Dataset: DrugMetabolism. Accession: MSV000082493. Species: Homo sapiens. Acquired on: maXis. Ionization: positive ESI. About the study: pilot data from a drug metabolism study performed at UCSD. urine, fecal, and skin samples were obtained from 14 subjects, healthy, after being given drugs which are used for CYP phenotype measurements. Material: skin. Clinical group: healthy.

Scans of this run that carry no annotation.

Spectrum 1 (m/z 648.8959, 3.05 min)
337.1042 100
177.1086 34
133.0830 28
335.1774 22
155.0974 19
221.1403 15
199.1230 14
507.2910 12
351.1854 11
87.0396 11
157.0800 11
558.2985 11
338.1000 11
223.1272 10
335.1497 10
265.1609 10
569.3517 9
647.2592 9

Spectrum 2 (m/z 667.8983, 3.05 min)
351.2174 100
177.1122 66
667.9072 63
89.0552 57
313.1787 56
513.3257 55
133.0853 52
149.0973 52
232.1182 47
659.3657 46
351.1703 45
353.1924 44
364.2188 43
243.1552 41
357.2068 41
295.1602 40
367.2292 40
587.9250 40

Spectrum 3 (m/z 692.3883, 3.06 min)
692.3919 100
221.1410 40
689.9017 26
133.0847 20
155.0971 18
81.0310 16
351.2114 15
335.1783 15
232.1341 15
441.2203 14
123.0777 12
179.1125 12
616.7645 12
207.1002 11
689.3771 11
492.9747 11
197.1555 11
558.9142 11

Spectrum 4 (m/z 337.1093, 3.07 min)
337.1052 100
335.1831 13
335.1441 4
335.2311 1
280.1522 1
159.0835 1
276.2062 1
223.0927 1
99.0379 1
277.1253 1
235.1210 1
171.0959 1
314.1433 1
233.0831 1
291.1785 1
219.0627 1
277.0934 1
295.1361 1

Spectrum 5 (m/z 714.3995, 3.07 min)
714.4052 100
711.9322 19
363.2157 19
221.1404 17
389.1805 17
89.0544 16
131.0838 15
379.1209 15
488.7789 15
638.4725 15
195.0997 14
369.2021 14
343.2009 14
703.4048 13
83.0461 13
353.2202 13
457.4755 13
133.0847 12

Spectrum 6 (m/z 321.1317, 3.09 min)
321.1306 100
319.1081 12
111.1119 11
229.0758 11
109.0960 7
226.1264 7
319.1519 7
181.1002 7
133.0876 6
217.0832 6
165.9642 6
137.0588 6
235.1217 5
305.1416 5
141.0519 5
255.0935 5
264.1309 5
274.2040 5

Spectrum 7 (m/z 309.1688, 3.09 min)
309.1678 100
307.1509 17
245.0499 15
123.0776 12
307.2424 7
193.1173 6
137.0985 6
275.1991 6
262.1031 6
293.1760 5
159.1219 5
210.0976 4
270.1073 4
246.0556 4
135.0693 4
193.0909 4
233.1570 4
230.1162 4

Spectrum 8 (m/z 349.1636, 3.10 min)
349.1645 100
347.1773 9
309.0836 6
317.1264 5
161.0954 5
179.0006 5
254.1023 4
171.1008 4
307.0960 4
145.0306 4
203.0718 4
249.1411 4
347.1494 4
153.0833 4
197.0099 4
219.1195 4
221.1070 4
251.1850 4

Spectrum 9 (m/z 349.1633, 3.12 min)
349.1598 100
347.1878 31
347.1570 11
211.1150 9
293.1840 8
229.0304 8
331.1919 7
337.6744 7
161.1366 7
173.0242 7
221.1157 7
231.0443 7
303.1078 7
143.0706 6
175.0905 6
121.0401 6
240.1217 6
249.1193 6

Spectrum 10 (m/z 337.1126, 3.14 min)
335.1834 100
335.1295 38
265.1411 30
201.0939 20
147.1124 14
151.1086 11
193.1387 11
220.1197 9
165.0755 9
125.0925 9
177.1248 9
159.1136 8
195.0679 8
283.0229 8
97.0984 8
233.0828 8
103.0382 8
149.0826 8

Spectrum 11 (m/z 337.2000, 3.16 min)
337.1997 100
335.1821 12
176.0684 1
309.9887 1
220.0607 1
149.0567 1
195.0350 1
301.2285 1
275.1729 1
292.9846 1
223.1229 1
229.1507 1
289.2038 1
239.0838 1
290.2290 1
175.1169 1
225.0849 1
321.1142 1

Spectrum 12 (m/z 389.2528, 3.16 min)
389.2518 100
387.1571 7
201.1320 6
235.1709 5
195.1018 5
369.1375 5
149.0907 4
208.1016 4
291.1545 4
301.0968 4
286.1677 4
224.1137 4
211.1317 4
371.1623 4
95.0414 4
308.8356 4
354.2706 4
269.1349 3

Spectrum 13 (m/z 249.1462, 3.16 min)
249.1463 100
201.0424 5
159.0753 5
149.0872 5
183.0637 5
133.0220 5
191.1124 5
221.1116 4
179.0665 4
241.1059 4
160.1461 4
99.0467 3
211.0699 3
231.1243 3
159.1129 3
231.1483 3

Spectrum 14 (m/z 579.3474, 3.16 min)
579.3478 100
577.3411 48
365.1385 20
337.1094 19
133.0847 18
265.1431 17
267.1580 16
124.0746 15
177.1122 15
367.2082 14
338.1122 13
165.0913 12
381.2247 12
102.0670 12
117.0898 12
327.2077 12
140.0974 11
577.2089 11

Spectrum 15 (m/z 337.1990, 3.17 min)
337.1999 100
335.1842 9
265.1366 2
335.1460 1
274.7117 1
222.0871 1
183.1092 1
203.1217 1
319.1857 1
257.1078 1
221.0992 1
273.1027 1
292.1838 1
218.8657 1
174.0708 1
175.0946 1
123.0759 1
310.9044 1

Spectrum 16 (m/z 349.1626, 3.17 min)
349.1623 100
347.1114 5
149.0568 4
347.1681 4
249.1456 4
347.6595 3
235.0994 3
170.0836 3
269.0700 2
283.0481 2
241.1497 2
245.1085 2
305.1735 2
163.0589 2
331.1438 2
272.1659 2
287.1832 2
331.1915 2

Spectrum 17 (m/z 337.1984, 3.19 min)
337.1981 100
335.1835 12
335.2137 5
335.1420 3
319.1904 2
291.0922 2
187.0648 2
321.1222 2
137.1339 1
121.0775 1
135.1153 1
195.1310 1
335.0653 1
207.1010 1
278.2127 1
237.1497 1
246.1500 1
163.0773 1

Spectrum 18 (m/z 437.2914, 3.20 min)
437.2878 100
435.2401 62
165.1033 7
377.1965 7
365.2250 6
176.0751 5
399.2103 5
339.1445 5
109.1014 5
179.0851 4
230.0788 4
309.1668 4
393.0981 4
359.1170 4
166.0855 4
184.9809 4
274.0584 4
141.0854 4

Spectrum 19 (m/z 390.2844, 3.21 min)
373.2238 100
191.1014 46
336.2565 44
167.1057 41
388.2247 40
279.2352 38
205.0873 37
215.0211 35
254.0814 35
141.0536 34
388.6719 33
337.0844 32
130.9990 31
158.0368 31
171.0993 31
83.0434 30
227.1268 30
349.2169 30

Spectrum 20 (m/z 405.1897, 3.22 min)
405.1877 100
233.0776 10
403.1689 5
227.1290 5
199.0995 5
231.1185 5
385.2346 5
403.2532 5
403.2274 4
247.0871 4
232.1045 4
387.2032 4
211.1306 3
317.1376 3
310.0628 3
245.1372 3
271.0690 3
306.1597 3

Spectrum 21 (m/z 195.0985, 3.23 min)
195.0986 100
145.9334 6
185.0436 6
135.1113 5
136.9263 5
123.1198 5
185.0846 5
96.0543 5
136.0854 4
135.0388 4
150.0845 4
171.9607 4
121.1066 4
169.0642 4
105.0655 4
111.0688 4
131.0034 3
161.0828 3

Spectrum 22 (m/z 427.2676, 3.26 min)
427.2677 100
425.2108 14
425.2617 10
163.0737 7
272.1000 6
351.2243 6
424.2731 6
223.1696 5
269.1497 5
307.1337 5
312.0974 5
108.0406 5
113.0565 5
211.1401 5
351.1851 4
184.0772 4
381.2329 4
183.1521 4

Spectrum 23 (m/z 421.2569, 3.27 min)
421.2572 100
419.2427 47
419.1695 7
403.2380 7
419.2888 7
369.2696 7
173.0725 7
263.1396 7
335.1873 7
201.1257 6
375.1893 6
178.0234 6
225.1502 5
249.1208 5
299.1040 5
381.1425 5
109.0639 5
180.9845 5

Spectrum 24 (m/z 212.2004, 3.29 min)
149.0577 100
135.1149 77
99.0407 49
212.2020 47
133.0969 43
175.1473 33
193.1537 17
150.0634 16
83.0817 14
123.0802 11
153.1218 11
97.0620 10
105.0294 10
95.0814 9
113.0950 9
136.1181 8
95.0603 7
99.0846 7

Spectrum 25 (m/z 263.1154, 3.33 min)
261.1107 100
263.1184 31

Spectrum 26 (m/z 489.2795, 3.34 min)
261.1096 100
473.2622 15
487.2681 13
262.1090 13
487.3117 10
209.1146 10
389.1975 9
251.1309 8
277.1423 8
234.1474 8
249.1461 8
169.1085 8
469.2171 7
184.1337 7
287.0685 7
275.1259 7
143.1111 6
247.0982 6

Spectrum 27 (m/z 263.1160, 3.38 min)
261.1088 100
263.1169 30

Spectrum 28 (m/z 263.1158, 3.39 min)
261.1098 100
263.1167 26

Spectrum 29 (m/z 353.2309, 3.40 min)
353.2305 100
351.2145 12
284.0602 3
172.1054 3
267.0428 3
309.0696 3
334.1932 3
205.1649 2
290.1396 2
206.0847 2
306.1071 2
114.0527 2
195.0994 2
236.0004 2
333.2089 2
137.0898 2
208.1159 2
231.9287 2

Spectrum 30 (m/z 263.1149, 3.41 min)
261.1093 100
263.1156 30

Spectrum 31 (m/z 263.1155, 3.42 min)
261.1093 100
263.1160 24

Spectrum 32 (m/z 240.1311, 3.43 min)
163.0736 100
105.0301 24
117.0877 11
164.0772 9

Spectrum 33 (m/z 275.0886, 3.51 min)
275.0874 100
149.1004 10
221.1553 8
133.0604 7
185.1321 7
262.1252 7
157.0473 6
173.1212 6
229.0770 6
141.0798 6
181.1252 6
217.1594 6
235.0592 6
243.1535 6
189.0558 5
251.0795 5
179.1781 5
197.0740 5

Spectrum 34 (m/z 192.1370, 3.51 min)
192.1362 100
119.0452 19
188.0741 18
179.0682 9
100.0702 9
135.0483 8
127.0920 7
170.0707 6
133.0985 6
120.0448 5
165.0606 5
98.9976 4
135.1145 4
169.9772 4

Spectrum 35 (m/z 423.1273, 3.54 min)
285.0171 100
139.1080 80
423.1247 46
421.2275 30
156.0124 26
287.0178 26
149.0887 19
299.1541 15
385.1664 14
420.2480 14
140.1144 13
217.1547 13
421.3008 13
250.1048 12
370.2433 12
153.0886 11
293.2117 10
80.0199 9

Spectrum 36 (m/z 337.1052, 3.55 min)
337.1053 100
335.2182 14
335.1816 6
149.0801 2
301.1833 2
209.0634 2
328.1524 2
96.0895 2
226.1115 2
138.0541 2
194.0878 2
289.0105 1
220.9055 1
278.1117 1
326.2548 1
182.1398 1
198.0848 1
239.0979 1

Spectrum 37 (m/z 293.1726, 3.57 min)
293.1725 100
123.0375 66
183.0962 29
235.1210 24
177.0887 23
235.1453 18
276.1736 10
141.0878 9
291.1548 9
291.1953 9
137.0956 8
230.1419 8
99.0735 8
148.1234 8
151.0696 8
189.1087 8
275.1770 8
202.1187 7

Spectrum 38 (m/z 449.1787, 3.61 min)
449.1803 100
447.2711 12
133.0652 6
333.0958 5
429.2560 5
447.2264 4
259.1530 4
241.1407 4
351.2258 4
446.2850 3
171.1046 3
411.2320 3
134.0658 3
369.2002 3
429.2292 3
430.2411 2
99.0419 2
329.1355 2

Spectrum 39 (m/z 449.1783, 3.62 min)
449.1790 100
333.0961 7
447.2711 6
133.0635 6
447.2333 3
241.1413 2
351.2125 2
334.0976 2
193.1196 2
429.2528 2
335.1059 2
249.1487 1
197.1088 1
173.0931 1
411.2425 1
289.1046 1
259.1533 1
191.1029 1

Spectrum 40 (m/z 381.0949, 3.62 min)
381.0960 100
233.0824 22
379.2399 12
363.2262 12
183.1346 10
322.1680 7
342.1552 7
379.1811 7
237.1152 7
121.1075 7
322.0888 7
153.0688 6
195.1190 6
279.1469 6
310.1695 6
297.2431 6
337.0285 6
163.1154 6

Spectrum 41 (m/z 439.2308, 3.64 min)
439.2262 100
294.1106 25
437.2928 24
437.2391 17
312.1343 12
437.1805 11
251.1148 8
281.0887 8
436.2804 7
380.9934 6
423.1259 6
259.1668 6
213.1612 5
351.1867 5
398.1319 5
195.1010 5
201.1145 5
283.0228 5

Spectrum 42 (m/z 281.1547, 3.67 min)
281.1562 100
107.0478 34
133.0643 32
147.0851 24
117.0647 21
199.0768 19
211.0740 18
123.0404 17
225.0928 17
121.0649 13
239.1095 12
227.1342 11
81.0667 11
173.1388 11
145.0703 10
213.0773 10
101.0600 10
151.1136 10

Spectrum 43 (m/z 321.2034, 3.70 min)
321.2065 100
319.1554 43
153.0895 15
319.3054 15
247.2247 12
247.1361 10
241.0519 9
99.0413 9
191.1826 9
217.1137 9
264.9861 9
118.0613 8
137.0946 8
135.1231 7
265.1230 7
283.8692 7
241.1235 7
263.1913 7

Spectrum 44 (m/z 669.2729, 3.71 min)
669.2732 100
353.1026 24
609.2479 21
337.1074 11
610.2542 10
667.4042 10
666.3488 9
299.1603 7
610.2150 7
403.1021 6
617.3635 6
354.1068 6
143.0866 6
549.2316 6
227.1418 6
354.1960 6
305.1741 5
473.0447 5

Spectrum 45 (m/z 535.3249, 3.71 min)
533.3076 100
535.3212 59
533.3784 38
184.0715 37
261.1086 17
263.1103 11
137.0941 11
364.1880 11
367.1970 9
441.0775 9
293.1743 8
400.6730 8
143.1046 8
419.2381 8
485.2039 8
519.3304 8
121.1002 7
177.1010 7

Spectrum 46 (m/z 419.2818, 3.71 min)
419.2798 100
417.2265 40
417.2745 19
399.2350 13
303.1533 7
149.0611 7
167.1172 6
227.1252 6
123.0393 6
369.2352 6
321.2476 6
289.2072 5
97.0976 5
217.1160 5
235.1362 5
99.0799 5
152.9994 5
171.0609 5

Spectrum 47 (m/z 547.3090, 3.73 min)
337.1057 100
545.3448 71
545.3030 44
233.0784 42
338.1083 38
261.1134 30
387.2043 27
331.2043 20
277.1278 19
333.1704 19
371.2144 19
251.1300 18
446.2797 17
417.2237 17
545.2625 17
311.1403 16
529.3121 16
195.0958 16

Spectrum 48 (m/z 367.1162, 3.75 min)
365.1362 100
367.1140 32
233.0806 13
365.1912 12
365.2278 8
182.0498 6
221.1375 5
125.0960 5
345.1512 4
99.1114 4
237.0488 4
243.1012 4
347.2526 4

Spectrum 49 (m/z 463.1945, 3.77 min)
463.1927 100
461.2947 16
461.2524 10
347.1082 7
461.1879 4
403.2497 4
234.0973 3
443.2771 3
153.0996 3
223.0927 3
109.0968 3
425.1885 3
460.2671 3
184.1331 2
124.0366 2
359.2677 2
233.0760 2
296.1193 2

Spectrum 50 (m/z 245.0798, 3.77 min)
245.0769 100
170.0684 11
199.0652 11
132.0757 10
180.0719 10
179.0644 10
127.0729 9
150.0662 9
125.0545 8
214.1007 8
168.9926 7
171.1028 7
226.1822 7
175.0226 7
197.0137 7
125.0904 5

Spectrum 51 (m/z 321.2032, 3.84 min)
321.2055 100
319.2227 54
319.1895 44
93.0489 5
274.1865 5
197.0706 4
303.2511 4
149.0570 4
153.0869 3
163.0386 3
285.2181 3
303.0990 3
167.9812 3
300.1225 3
173.0935 3
231.8764 3
251.2545 3
111.1148 3

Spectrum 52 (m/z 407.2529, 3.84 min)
407.2503 100
389.2411 61
405.2313 37
405.2605 34
121.0387 19
389.2010 16
191.1075 14
150.1001 13
405.2926 13
122.0327 12
190.1197 12
285.1161 12
390.2578 12
405.1736 11
113.0844 10
313.1786 10
111.0398 10
321.1780 9

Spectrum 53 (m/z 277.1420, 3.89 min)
277.1405 100
228.0660 7
149.1296 7
190.0914 7
163.1038 6
259.1762 6
147.1095 6
119.0809 5
125.0585 5
259.2053 5
105.0272 5
256.8560 5
135.1095 5
156.0829 5
234.9406 5
121.0948 5
189.0365 5
222.0877 5

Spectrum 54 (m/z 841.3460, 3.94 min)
841.3458 100
781.3213 21
721.3049 8
782.3304 8
783.3289 5
722.3087 3
339.1966 3
340.1993 3
661.2903 2
279.1696 2
481.2206 2
662.2833 2
541.2395 2
421.1978 1
738.3116 1
719.2809 1
601.2664 1
399.2122 1

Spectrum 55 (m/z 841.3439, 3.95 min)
841.3455 100
781.3226 21
782.3232 5
721.2994 4
279.1768 3
601.2707 2
661.2698 2
722.3030 2
339.2051 2
179.0881 1
433.2499 1
481.2244 1
838.5037 1
357.2047 1
155.0638 1
579.2741 1
381.2644 1
399.2119 1

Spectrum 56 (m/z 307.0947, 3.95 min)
307.0923 100
227.0612 11
165.0845 9
287.2114 9
263.1718 8
193.1174 8
155.0939 8
195.0992 7
291.2030 7
245.0737 7
290.2078 7
215.1113 7
233.8832 7
261.1820 7
231.0853 6
273.1919 6
258.8585 6
277.1519 6

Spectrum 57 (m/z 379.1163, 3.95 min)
379.1130 100
377.2317 26
377.2010 15
118.9899 9
334.1574 9
377.2939 9
225.1135 7
226.0968 7
315.1675 7
337.3003 7
362.1762 7
377.0102 7
155.0990 7
199.0663 7
113.0558 7
169.1170 7
235.0448 7
265.1408 7

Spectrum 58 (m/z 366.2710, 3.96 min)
366.2701 100
348.2525 68
156.0747 34
217.0448 32
364.2102 28
331.1820 21
347.2670 19
309.2777 14
191.0763 13
149.0380 13
133.9711 13
139.0842 12
233.1972 12
237.0468 12
345.1591 12
117.0483 11
180.1504 11
191.1198 11

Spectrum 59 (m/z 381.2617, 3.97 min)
381.2603 100
379.1125 39
363.2424 17
97.0995 14
247.1329 12
175.1575 12
345.2262 11
379.2436 11
155.1048 10
265.1467 10
109.0615 9
266.1240 9
318.2254 9
346.1977 9
175.0717 8
161.0957 8
173.0573 8
362.2502 8

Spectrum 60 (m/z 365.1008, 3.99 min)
365.1016 100
211.0894 4
363.2110 3
180.9888 2
241.1397 2
123.0759 1
235.1107 1
219.1506 1
152.0538 1
159.1208 1
135.0792 1
324.1941 1
287.0658 1
357.1310 1
251.1646 1
256.0581 1
314.1343 1
187.1102 1

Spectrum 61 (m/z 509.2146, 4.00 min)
509.2165 100
507.2910 24
506.3463 7
107.0818 6
326.2773 5
507.2171 5
439.3517 5
472.2106 5
101.0584 5
133.0835 5
349.1981 4
488.2535 4
389.2300 4
241.1593 4
142.1019 4
184.0582 4
380.1737 4
272.1337 3

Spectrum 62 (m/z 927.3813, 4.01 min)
927.3812 100
867.3589 16
868.3655 6
807.3398 4
437.1889 3
365.2112 3
747.3268 2
627.2738 2
809.3401 2
425.2260 2
207.1121 1
869.3678 1
485.2524 1
508.2408 1
507.2339 1
366.2162 1
687.2998 1
171.1151 1

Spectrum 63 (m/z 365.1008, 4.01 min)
365.1034 100
180.9890 60
363.2091 25
275.2027 14
347.2287 12
262.1959 12
245.0695 10
313.1591 10
363.2554 9
183.1197 9
162.9802 8
321.0810 8
195.0185 8
294.1271 8
270.1278 7
363.1747 7
95.0773 7
135.1158 7

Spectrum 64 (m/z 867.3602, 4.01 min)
867.3602 100
453.1670 13
437.1869 11
807.3535 8
807.3201 7
865.4352 5
371.3286 5
438.2237 5
453.2183 4
734.9527 4
747.3099 4
808.3480 4
450.2552 3
403.2170 3
411.1721 3
454.1682 3
840.7819 3
851.4763 3

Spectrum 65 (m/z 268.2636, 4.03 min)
268.2639 100
107.0814 2
220.0793 2
193.0800 2
234.1955 2
197.0815 2
90.0579 1
137.0893 1
178.9986 1
192.1384 1
216.1890 1
227.1606 1
199.1330 1
250.1823 1
249.1846 1
184.9520 1
179.9668 1
251.2009 1

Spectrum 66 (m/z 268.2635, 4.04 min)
268.2656 100
211.2076 5
99.1122 5
109.0668 5
125.0962 5
196.1768 5
117.0640 5
135.1009 4
193.9763 3
171.1193 3
215.0558 3
151.1233 3
191.1051 3
215.1803 3
257.0754 3
165.0906 3
205.1877 3
249.1937 2

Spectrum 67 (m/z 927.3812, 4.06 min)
927.3834 100
867.3701 16
868.3638 6
869.3648 6
807.3312 5
365.2249 2
627.2753 2
747.3176 2
567.2504 2
808.3392 2
923.4152 2
867.2424 2
867.4510 2
484.2270 1
421.2398 1
179.0835 1
612.3170 1
687.2990 1

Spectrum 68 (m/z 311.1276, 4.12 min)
311.1273 100
142.9373 23
294.2054 23
141.1218 21
293.2103 20
291.1959 19
137.0950 18
295.2262 15
205.1235 14
257.1893 12
113.0925 12
292.1799 12
247.2023 11
143.1344 10
277.2148 10
175.1445 10
135.1167 9
156.1059 9

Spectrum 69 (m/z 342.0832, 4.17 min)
149.0581 100
105.0299 94
283.0257 88
342.0840 17
265.0133 14
239.0002 13
150.0613 11
285.0248 11
284.0265 11
267.0121 8
340.1127 7
106.0332 6
240.0002 6
194.9728 5
182.9714 5
163.0738 5
266.0182 5
220.9850 5

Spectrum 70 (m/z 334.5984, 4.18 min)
149.0576 100
150.0609 45
105.0300 26
197.0119 6
151.0631 6
285.0663 5
267.0565 5
179.0007 4

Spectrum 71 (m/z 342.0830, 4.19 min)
105.0299 100
149.0575 96
283.0264 88
238.9994 22
265.0107 21
284.0321 16
285.0279 15
150.0611 14
342.0824 13
212.9847 9
281.0327 8
106.0337 8
340.1117 7
267.0155 6
182.9738 6
163.0729 5
240.0037 4

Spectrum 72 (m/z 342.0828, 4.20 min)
149.0576 100
105.0295 75
283.0246 70
284.0308 16
340.1114 15
163.0733 15
281.0335 15
265.0125 14
238.9994 12
220.9893 12
285.0271 11
212.9840 11
342.0828 10
106.0323 9
182.9697 8
150.0580 5
239.9994 4
269.0136 4

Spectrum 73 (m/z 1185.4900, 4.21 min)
1185.4929 100
1125.4734 5
1065.4570 2
1005.4439 2
1126.4902 1
1067.4532 1
1127.4435 1
1181.5470 1
325.1949 1
804.3743 1
1179.8793 1
176.1090 1
440.3239 1
781.3183 1
1005.3840 1
1143.0637 1
337.1040 1
168.0816 1

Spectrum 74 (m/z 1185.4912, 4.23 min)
1185.4900 100
1125.4752 7
1126.4818 5
1065.4536 4
1066.4445 3
1005.4288 2
205.0981 2
1183.7644 2
586.8486 1
945.4254 1
825.3607 1
563.2903 1
221.1238 1
945.3767 1
480.2532 1
1008.4579 1
1127.4769 1
225.1306 1
